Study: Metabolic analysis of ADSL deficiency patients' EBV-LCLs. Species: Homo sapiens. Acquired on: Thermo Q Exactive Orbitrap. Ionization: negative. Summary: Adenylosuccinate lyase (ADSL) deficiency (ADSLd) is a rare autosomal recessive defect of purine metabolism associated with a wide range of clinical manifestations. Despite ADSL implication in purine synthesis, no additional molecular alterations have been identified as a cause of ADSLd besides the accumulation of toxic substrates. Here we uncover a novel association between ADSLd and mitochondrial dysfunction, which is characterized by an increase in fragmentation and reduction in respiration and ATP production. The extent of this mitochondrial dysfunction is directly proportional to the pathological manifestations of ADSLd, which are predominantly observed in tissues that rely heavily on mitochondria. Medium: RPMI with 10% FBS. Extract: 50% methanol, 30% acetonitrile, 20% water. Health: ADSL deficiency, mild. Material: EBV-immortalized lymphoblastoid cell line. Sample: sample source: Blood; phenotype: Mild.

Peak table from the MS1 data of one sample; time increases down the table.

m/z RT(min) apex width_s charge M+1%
329.103 9.91 6.3e4 10 - -
213.977 9.91 5.5e4 9 - -
315.058 9.91 5.0e4 25 - -
232.925 9.93 6.2e5 37 - -
125.900 9.93 3.4e5 20 - -
253.970 9.93 1.9e5 14 - -
319.941 9.93 1.4e5 13 - -
224.763 9.93 9.5e4 23 - -
359.934 9.93 8.9e4 10 - -
191.995 9.93 8.8e4 13 - -
231.987 9.93 8.6e4 11 - -
155.947 9.93 7.5e4 40 - -
140.986 9.93 6.5e4 58 - -
210.932 9.93 5.8e4 42 - -
305.045 9.93 5.7e4 38 - -
262.908 9.93 4.8e4 18 - -
76.970 9.95 3.8e5 11 - -
235.954 9.95 2.4e5 43 - -
164.035 9.95 2.4e5 173 - -
193.035 9.95 1.9e5 27 - -
188.939 9.95 1.4e5 42 - -
294.904 9.95 1.2e5 27 - -
110.008 9.95 7.1e4 13 - -
173.957 9.97 4.6e5 42 - -
162.960 9.97 3.4e5 42 - -
156.943 9.97 1.3e5 49 - -
96.985 9.97 1.0e5 176 - -
331.072 9.97 8.0e4 25 - -
200.986 9.97 5.9e4 25 - -
400.868 9.97 5.7e4 30 - -
332.860 9.97 4.8e4 14 - -
116.929 9.99 5.3e5 48 - -
228.932 9.99 3.0e5 37 - -
252.884 9.99 1.5e5 37 - -
334.897 9.99 8.5e4 32 - -
222.915 9.99 7.5e4 35 - -
94.984 9.99 7.4e4 15 - -
94.993 10.01 8.5e4 17 - -
114.936 10.03 6.2e4 20 - -
78.959 10.03 5.2e4 13 - -
